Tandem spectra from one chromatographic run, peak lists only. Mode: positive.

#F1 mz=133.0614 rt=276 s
118.0613 = 999,
115.9626 = 956,
104.0499 = 890,
113.9685 = 782,
114.1038 = 782

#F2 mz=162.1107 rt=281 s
144.9627 = 999,
160.0716 = 881,
128.9998 = 862,
81.9665 = 784,
142.9643 = 646,
143.9964 = 588,
159.1540 = 568,
134.0637 = 215

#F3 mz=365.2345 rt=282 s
238.0073 = 999,
305.2551 = 999,
158.0163 = 720,
229.0973 = 720,
336.8909 = 488,
210.9483 = 372,
305.1717 = 139

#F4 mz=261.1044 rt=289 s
225.0370 = 999,
241.0004 = 913,
104.9062 = 744,
166.9849 = 722,
224.1007 = 574,
259.0747 = 574,
254.7783 = 553,
253.2053 = 212

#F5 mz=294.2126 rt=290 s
160.1351 = 999,
142.1248 = 691,
160.0815 = 648,
212.8627 = 615,
254.8672 = 483,
282.9370 = 483,
161.1386 = 472,
112.1208 = 450,
101.0696 = 395,
183.1439 = 373,
292.2167 = 340,
255.2454 = 318,
252.9836 = 307,
265.7083 = 307,
275.2115 = 253,
86.0810 = 132

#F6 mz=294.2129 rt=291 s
160.1374 = 999,
199.0934 = 128,
172.0395 = 124,
242.8328 = 124,
274.1331 = 121,
185.0231 = 119,
123.1198 = 117,
161.1361 = 109,
92.1246 = 107,
112.1166 = 107,
275.9780 = 107,
248.9329 = 105,
184.0661 = 102,
292.1760 = 95,
141.1144 = 93,
142.1232 = 76,
277.0667 = 69,
110.0133 = 67,
279.2372 = 55

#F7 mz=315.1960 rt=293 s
281.1392 = 999,
210.0330 = 963,
313.2158 = 856,
274.2519 = 820,
185.2127 = 803,
258.1628 = 749,
95.0913 = 695,
103.0942 = 642,
257.0131 = 571,
298.2379 = 553,
149.9279 = 267,
281.1693 = 232

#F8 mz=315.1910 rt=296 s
215.0167 = 999,
108.9224 = 943,
193.0223 = 943,
225.0431 = 814,
266.1628 = 814,
181.0817 = 795,
135.0053 = 758,
209.9695 = 721,
149.0666 = 703,
248.0014 = 666,
203.1828 = 629,
313.2042 = 629,
253.9469 = 555,
193.9967 = 536,
292.1182 = 444,
218.0474 = 333,
102.1266 = 296

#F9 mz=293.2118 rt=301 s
160.1375 = 999,
189.0482 = 246,
160.0843 = 223,
114.0933 = 218,
161.1437 = 205,
112.0788 = 190,
278.7921 = 181,
192.1057 = 158,
213.9037 = 158,
241.8294 = 153,
215.0373 = 130,
161.0677 = 102,
274.2257 = 98,
272.2127 = 88

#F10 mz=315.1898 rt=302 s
166.9774 = 999,
313.2087 = 740,
250.0868 = 629,
297.2287 = 629,
221.0254 = 610,
313.1033 = 592,
197.1610 = 536,
300.1795 = 536,
313.3322 = 518

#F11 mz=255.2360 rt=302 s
214.7748 = 999,
225.9697 = 999,
140.1187 = 911,
235.0541 = 841,
127.0859 = 771,
227.9422 = 754,
113.1388 = 701,
238.1333 = 701,
134.9684 = 596,
192.8511 = 596,
193.9719 = 561,
193.9969 = 526,
237.2313 = 508,
197.9777 = 210,
234.9717 = 105

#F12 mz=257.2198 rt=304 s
242.1605 = 999,
103.0800 = 890,
231.9312 = 781,
132.9990 = 763,
187.1705 = 708,
191.1223 = 708,
239.1445 = 708,
195.0014 = 691,
213.1418 = 581,
212.9704 = 563,
176.0852 = 491,
183.9151 = 236

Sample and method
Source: Homo sapiens
MS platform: maXis
Material: skin swab
Title: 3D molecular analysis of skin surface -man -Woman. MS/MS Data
